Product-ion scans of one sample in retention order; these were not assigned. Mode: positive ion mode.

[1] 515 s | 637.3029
VERY STRONG [> 50 %]: 581.2396. STRONG [20–50 %]: 337.0242; 337.1015; 393.0880; 525.1779; 582.2480; 637.3068. MEDIUM [5–20 %]: 239.0448; 318.2073; 321.1701; 325.1568; 338.1061; 355.0277; 526.1824.

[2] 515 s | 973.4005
VERY STRONG [> 50 %]: 337.1038. MEDIUM [5–20 %]: 117.0876; 338.1056; 659.2897; 660.2959. WEAK [≤ 5 %]: 149.0604; 167.1041; 339.1079.

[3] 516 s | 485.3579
VERY STRONG [> 50 %]: 485.3564. MEDIUM [5–20 %]: 483.3734. WEAK [≤ 5 %]: 93.0675; 137.1317; 145.0161; 172.0735; 175.0704; 197.0159; 244.1108; 246.1994; 259.0482; 259.1973; 309.2570; 319.1837.

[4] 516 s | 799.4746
VERY STRONG [> 50 %]: 485.3588. STRONG [20–50 %]: 337.1029; 486.3610. MEDIUM [5–20 %]: 338.1028; 487.3704. WEAK [≤ 5 %]: 483.3858.

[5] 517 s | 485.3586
VERY STRONG [> 50 %]: 485.3561. MEDIUM [5–20 %]: 105.0590; 137.9565; 140.0692; 150.0585; 164.9213; 173.0759; 188.0711; 261.1364; 295.1333; 312.3454; 365.1232; 429.3106; 483.2846.

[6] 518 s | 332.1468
VERY STRONG [> 50 %]: 105.0293; 149.0562. MEDIUM [5–20 %]: 91.0504; 106.0353; 150.0582.

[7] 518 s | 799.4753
VERY STRONG [> 50 %]: 485.3580. STRONG [20–50 %]: 337.1009; 486.3634. MEDIUM [5–20 %]: 338.1079; 487.3705. WEAK [≤ 5 %]: 117.0871; 323.1951; 325.2133; 484.3813; 485.4333.

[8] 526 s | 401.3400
VERY STRONG [> 50 %]: 137.0558. STRONG [20–50 %]: 177.0883. MEDIUM [5–20 %]: 109.0595; 138.0606; 151.0720; 163.0728; 178.0904; 191.1011. WEAK [≤ 5 %]: 149.0916; 164.0759; 165.0880.

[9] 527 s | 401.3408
VERY STRONG [> 50 %]: 137.0563. STRONG [20–50 %]: 177.0863. MEDIUM [5–20 %]: 95.0850; 109.0599; 135.0762; 149.0946; 163.0722; 175.1454; 178.0920; 191.1023. WEAK [≤ 5 %]: 79.0489; 125.1314; 152.0030; 399.2985.

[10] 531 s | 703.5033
VERY STRONG [> 50 %]: 365.1349. STRONG [20–50 %]: 157.1165; 163.0706. MEDIUM [5–20 %]: 175.1289; 184.0677; 191.1227; 233.1697; 264.1774; 349.2526; 363.2939; 447.3038; 563.3823; 699.9840; 701.4945.

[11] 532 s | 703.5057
VERY STRONG [> 50 %]: 363.2837; 365.1373. STRONG [20–50 %]: 364.2883. MEDIUM [5–20 %]: 115.0714; 117.0870; 157.1164; 163.0738; 175.1317; 177.1086; 233.1723; 365.3004; 366.1320; 373.2740. WEAK [≤ 5 %]: 366.3040.

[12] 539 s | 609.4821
VERY STRONG [> 50 %]: 327.2240. MEDIUM [5–20 %]: 145.0881; 164.9142; 328.2257; 337.1044; 365.1324; 453.7975; 606.4003; 607.3955. WEAK [≤ 5 %]: 155.0820; 295.1833; 325.3056; 329.2307; 609.4760.

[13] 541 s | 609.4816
VERY STRONG [> 50 %]: 327.2240; 337.1020. STRONG [20–50 %]: 328.2263. MEDIUM [5–20 %]: 115.0688; 131.0714; 143.1024; 293.1779; 295.1483; 327.1840; 337.2992; 365.1417; 366.1360; 484.3485; 536.3232.

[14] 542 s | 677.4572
VERY STRONG [> 50 %]: 365.1344. STRONG [20–50 %]: 337.1026. MEDIUM [5–20 %]: 338.1045; 366.1376.

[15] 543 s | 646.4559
VERY STRONG [> 50 %]: 337.1039. MEDIUM [5–20 %]: 117.0910; 149.0576; 157.1203; 175.1285; 233.1703; 291.2113. WEAK [≤ 5 %]: 177.1143; 186.1217; 221.1279; 261.2119; 337.2321; 361.2149; 407.3026.

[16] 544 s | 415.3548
VERY STRONG [> 50 %]: 151.0724. STRONG [20–50 %]: 191.1039. MEDIUM [5–20 %]: 95.0828; 123.0755; 152.0742; 177.0892; 192.1023. WEAK [≤ 5 %]: 163.1046; 165.0843; 176.0770; 205.1213.

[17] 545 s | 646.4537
VERY STRONG [> 50 %]: 337.1042. STRONG [20–50 %]: 175.1291. MEDIUM [5–20 %]: 117.0878; 118.1026; 149.0560; 157.1163; 185.1081; 186.1267; 217.1035; 338.1103; 371.2290; 391.2314; 447.2956; 541.3939.

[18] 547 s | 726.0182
VERY STRONG [> 50 %]: 115.0719; 117.0868; 175.1291; 186.1209; 233.1732; 365.1354. STRONG [20–50 %]: 157.1208; 291.2116; 331.1989; 337.1025; 349.2533; 389.2468; 563.3759; 621.4167.

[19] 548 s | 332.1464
VERY STRONG [> 50 %]: 105.0285; 149.0564. MEDIUM [5–20 %]: 150.0587. WEAK [≤ 5 %]: 79.0460; 106.0319.

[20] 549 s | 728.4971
VERY STRONG [> 50 %]: 365.1324. STRONG [20–50 %]: 175.1302; 728.5007. MEDIUM [5–20 %]: 117.0891; 177.1124; 233.1719; 251.1789; 337.1003; 338.0995; 366.1354; 389.2529; 447.2895; 505.3315; 680.4670.

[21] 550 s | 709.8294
VERY STRONG [> 50 %]: 365.1329. STRONG [20–50 %]: 366.1389. MEDIUM [5–20 %]: 115.0710; 117.0865; 157.1170; 175.1303; 221.1365; 233.1738; 291.2135. WEAK [≤ 5 %]: 133.0814; 195.1185; 337.1028; 367.1515; 379.2695.

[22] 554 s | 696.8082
VERY STRONG [> 50 %]: 337.1041. STRONG [20–50 %]: 117.0876; 175.1296; 233.1700; 381.1162. MEDIUM [5–20 %]: 99.0750; 133.0812; 157.1164; 215.1436; 388.2032; 493.2940; 509.2902; 539.2990; 638.4895.

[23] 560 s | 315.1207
VERY STRONG [> 50 %]: 105.0290; 149.0549. MEDIUM [5–20 %]: 77.0306; 81.0709; 105.0581; 106.0361; 109.0980; 123.0395; 150.0577; 173.0853; 242.1444. WEAK [≤ 5 %]: 129.0662; 163.0954; 273.1212.

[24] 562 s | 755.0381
VERY STRONG [> 50 %]: 117.0862; 175.1298; 186.1198; 233.1729. STRONG [20–50 %]: 157.1181; 204.1485; 215.1436; 291.2147; 389.2515; 447.2890; 505.3368; 563.3812; 621.4141; 755.0424.

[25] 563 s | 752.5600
VERY STRONG [> 50 %]: 117.0876; 175.1283; 233.1719. STRONG [20–50 %]: 157.1168; 159.1350; 186.1216; 215.1431; 273.1857; 291.2165; 349.2560; 465.3394; 505.3457; 679.4587. MEDIUM [5–20 %]: 176.1371.

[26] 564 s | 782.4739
VERY STRONG [> 50 %]: 337.1012; 468.3549. STRONG [20–50 %]: 469.3577. MEDIUM [5–20 %]: 117.0865; 216.9167; 338.1053; 465.2874; 468.4377; 470.3554; 563.0307; 563.3621; 722.4755; 780.8068. WEAK [≤ 5 %]: 563.8446.

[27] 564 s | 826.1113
VERY STRONG [> 50 %]: 175.1281; 233.1737. STRONG [20–50 %]: 117.0874; 215.1413; 767.5208. MEDIUM [5–20 %]: 101.0915; 103.0708; 115.0709; 291.2137; 292.1857; 535.3387; 621.4168; 823.5505; 826.1150.

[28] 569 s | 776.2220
VERY STRONG [> 50 %]: 337.1035. STRONG [20–50 %]: 175.1303; 233.1760; 338.1026. MEDIUM [5–20 %]: 101.0909; 117.0875; 157.1186; 215.1570; 291.2157; 349.2603; 367.2905; 461.3221; 463.3100; 464.2994.

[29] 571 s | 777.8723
VERY STRONG [> 50 %]: 337.1022. MEDIUM [5–20 %]: 117.0857; 157.1161; 159.1342; 175.1319; 177.1101; 233.1654; 291.2171; 338.1054; 445.2747; 463.3148; 464.3506; 465.3600; 605.4413.

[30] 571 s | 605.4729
VERY STRONG [> 50 %]: 605.4734. STRONG [20–50 %]: 307.2202. MEDIUM [5–20 %]: 309.1186; 321.2342; 365.1292. WEAK [≤ 5 %]: 184.0793; 233.1845; 310.1201; 333.1863; 337.1113; 389.2632; 447.2940; 449.2758; 560.3959.

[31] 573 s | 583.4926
VERY STRONG [> 50 %]: 299.1377. STRONG [20–50 %]: 179.1369; 217.1897; 235.2032; 253.2139. MEDIUM [5–20 %]: 105.0654; 121.0972; 124.1154; 145.1007; 147.1138; 235.1497; 267.1219; 547.3536; 581.3906.

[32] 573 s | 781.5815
VERY STRONG [> 50 %]: 117.0872; 175.1304; 233.1718; 337.1015. STRONG [20–50 %]: 186.1179; 273.1820; 291.2127; 367.2653; 389.2486; 465.3712; 505.3181; 781.5758. MEDIUM [5–20 %]: 115.0718; 447.3047.

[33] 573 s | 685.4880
VERY STRONG [> 50 %]: 117.0860; 175.1290; 233.1740. STRONG [20–50 %]: 99.0776; 115.0717; 157.1212; 313.2682. MEDIUM [5–20 %]: 215.1599; 224.1291; 251.1781; 291.2126; 368.1462; 451.2546; 637.4068.

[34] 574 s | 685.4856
VERY STRONG [> 50 %]: 117.0863; 175.1292; 233.1702. STRONG [20–50 %]: 115.0695; 157.1171; 177.1036; 313.2690. MEDIUM [5–20 %]: 234.1726; 291.2184; 389.2509; 390.2512; 449.2605; 563.3813; 621.4125.

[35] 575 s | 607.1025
VERY STRONG [> 50 %]: 605.4745. STRONG [20–50 %]: 175.1312; 233.1690. MEDIUM [5–20 %]: 115.0711; 117.0882; 157.1200; 273.1877; 293.2459; 307.2212; 309.1209; 333.1887; 365.1327; 389.2491; 447.2904.

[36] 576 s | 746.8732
VERY STRONG [> 50 %]: 117.0865; 157.1205; 175.1307; 233.1720. STRONG [20–50 %]: 87.0405; 115.0705; 133.0790; 147.0960; 161.1175; 191.1284. MEDIUM [5–20 %]: 177.1042; 349.2550; 521.3238; 725.4780.

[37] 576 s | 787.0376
VERY STRONG [> 50 %]: 787.0417. STRONG [20–50 %]: 115.0711; 117.0878; 159.1329; 175.1292; 186.1219; 233.1731; 244.1637; 389.2618; 447.2926; 505.3362; 563.3774; 679.4620; 784.5565.

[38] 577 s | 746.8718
VERY STRONG [> 50 %]: 117.0854; 175.1297. STRONG [20–50 %]: 99.0769; 133.0826; 176.1320; 233.1713. MEDIUM [5–20 %]: 115.0694; 191.1227; 291.2141; 311.2023; 337.1100; 424.2679; 465.2637; 711.4497.

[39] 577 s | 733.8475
VERY STRONG [> 50 %]: 157.1161; 175.1298; 233.1707. STRONG [20–50 %]: 115.0705; 117.0852; 337.1028. MEDIUM [5–20 %]: 99.0770; 133.0821; 147.0994; 235.1556; 291.2122; 377.2189; 438.3215; 505.3191.

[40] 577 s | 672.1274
VERY STRONG [> 50 %]: 117.0868; 175.1295. STRONG [20–50 %]: 157.1159; 233.1772; 337.0973; 407.2206; 534.3312. MEDIUM [5–20 %]: 133.0771; 176.1342; 327.1956; 447.2886; 545.3644; 581.3469; 653.4073.

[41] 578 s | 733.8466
VERY STRONG [> 50 %]: 117.0869; 157.1196; 175.1310; 233.1713. STRONG [20–50 %]: 99.0754; 115.0700; 133.0829; 291.2107; 447.2921. MEDIUM [5–20 %]: 215.1563; 389.2426; 433.2719; 521.3154; 581.3502.

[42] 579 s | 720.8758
VERY STRONG [> 50 %]: 117.0867; 175.1308; 233.1714. STRONG [20–50 %]: 87.0396; 115.0686; 157.1200; 291.2133; 389.2475; 447.2898; 505.3357; 563.3686; 621.4188. MEDIUM [5–20 %]: 101.0920; 133.0797.

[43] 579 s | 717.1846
VERY STRONG [> 50 %]: 117.0871; 175.1283; 233.1694. STRONG [20–50 %]: 115.0719; 118.0902; 157.1197; 291.2130; 483.3443. MEDIUM [5–20 %]: 165.1009; 166.1211; 349.2531; 367.2618; 489.3338; 653.4138.

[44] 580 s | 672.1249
VERY STRONG [> 50 %]: 117.0876; 175.1303. STRONG [20–50 %]: 115.0699; 133.0803; 233.1703; 337.0961; 407.2236; 447.2896; 505.3405; 581.3514. MEDIUM [5–20 %]: 163.0687; 327.1945; 563.3708; 621.4168.

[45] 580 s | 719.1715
VERY STRONG [> 50 %]: 117.0866; 175.1289. STRONG [20–50 %]: 157.1191; 233.1709; 291.2148; 349.2586. MEDIUM [5–20 %]: 115.0699; 186.1190; 215.1608; 337.1049; 367.2620; 447.2885; 621.4186; 679.4495.

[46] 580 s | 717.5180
VERY STRONG [> 50 %]: 117.0862; 175.1283; 233.1714. STRONG [20–50 %]: 99.0754; 133.0818; 157.1169; 291.2158; 505.3398. MEDIUM [5–20 %]: 215.1410; 309.2316; 349.2534; 418.7408; 465.3371; 621.4196.

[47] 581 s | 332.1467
VERY STRONG [> 50 %]: 105.0290; 149.0559. MEDIUM [5–20 %]: 150.0592. WEAK [≤ 5 %]: 151.0615.

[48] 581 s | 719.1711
VERY STRONG [> 50 %]: 175.1290; 233.1731. STRONG [20–50 %]: 115.0722; 117.0863; 157.1204; 215.1611; 283.1774; 291.2151; 389.2488. MEDIUM [5–20 %]: 177.1112; 231.1627; 244.1673; 465.3407; 563.3730.

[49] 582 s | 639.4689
VERY STRONG [> 50 %]: 175.1305. STRONG [20–50 %]: 117.0874; 157.1195; 233.1709; 291.2112; 337.1028; 349.2611; 355.2225; 413.2679; 493.2957; 505.3283. MEDIUM [5–20 %]: 87.0395; 115.0709; 449.2686.

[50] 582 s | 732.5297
VERY STRONG [> 50 %]: 117.0878; 157.1170; 175.1297; 233.1720; 337.1040. STRONG [20–50 %]: 115.0693; 215.1548; 291.2092; 338.1040; 339.1045. MEDIUM [5–20 %]: 99.0733; 133.0826; 177.1059; 407.3075.

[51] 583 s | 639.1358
VERY STRONG [> 50 %]: 175.1296. STRONG [20–50 %]: 115.0725; 117.0879; 133.0818; 157.1172; 233.1721; 349.2581; 389.2471; 447.2911; 621.4048. MEDIUM [5–20 %]: 291.2128; 297.1832; 337.1065; 609.3708.

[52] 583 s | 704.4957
VERY STRONG [> 50 %]: 365.1345. MEDIUM [5–20 %]: 115.0727; 117.0881; 157.1179; 163.0734; 175.1290; 197.1202; 337.1031; 366.1335; 702.5443. WEAK [≤ 5 %]: 234.1750; 291.2188; 563.4966; 604.4262.

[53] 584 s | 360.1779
VERY STRONG [> 50 %]: 105.0284. STRONG [20–50 %]: 163.0709. MEDIUM [5–20 %]: 106.0366; 184.8875. WEAK [≤ 5 %]: 135.0418; 161.1269; 237.1093.

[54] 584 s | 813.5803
VERY STRONG [> 50 %]: 117.0872; 157.1171; 175.1298; 233.1736. STRONG [20–50 %]: 115.0702; 215.1595; 273.1817; 291.2188; 331.2376; 349.2552; 407.2974; 795.5542; 813.5883. MEDIUM [5–20 %]: 159.1361.

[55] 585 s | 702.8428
VERY STRONG [> 50 %]: 117.0855; 175.1294; 233.1701; 365.1322. STRONG [20–50 %]: 99.0729; 115.0715; 133.0810; 157.1177; 158.1220; 159.1332; 291.2144; 419.2565. MEDIUM [5–20 %]: 215.1559; 349.2610.

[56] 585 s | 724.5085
VERY STRONG [> 50 %]: 117.0887; 175.1291; 233.1712; 337.0990; 563.3676. STRONG [20–50 %]: 215.1439; 331.2302; 447.2913; 448.3033; 505.3286; 621.4244; 679.4590; 722.1323; 722.4808.

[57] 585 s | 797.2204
VERY STRONG [> 50 %]: 117.0879; 175.1286. STRONG [20–50 %]: 115.0725; 133.0835; 157.1182; 233.1731; 291.2153; 349.2565. MEDIUM [5–20 %]: 159.1356; 177.1097; 273.1869; 297.1824; 331.1987; 564.3782.

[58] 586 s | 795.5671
VERY STRONG [> 50 %]: 117.0877; 175.1288. STRONG [20–50 %]: 99.0759; 115.0698; 133.0793; 157.1169; 215.1634; 233.1700; 291.2179. MEDIUM [5–20 %]: 129.0884; 147.0969; 159.1345; 191.1221; 415.2603.

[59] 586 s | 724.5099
VERY STRONG [> 50 %]: 117.0872; 175.1292; 233.1719; 337.1021; 563.3821. STRONG [20–50 %]: 115.0710; 291.2112; 302.2012; 389.2489; 447.3027; 505.3324; 621.4068; 679.4526; 722.4612.

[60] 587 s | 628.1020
VERY STRONG [> 50 %]: 117.0871. STRONG [20–50 %]: 115.0691; 175.1313; 233.1709; 337.1018; 391.2257; 447.2909; 505.3311; 565.3594; 621.4087. MEDIUM [5–20 %]: 87.0386; 317.1968; 449.2762; 563.3772.

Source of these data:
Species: Mus musculus
MS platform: maXis
Sample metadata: strain: C57BL/6NHsd; material: feces
Project: Letrozole Treated Mice Fecal Metabolome
MassIVE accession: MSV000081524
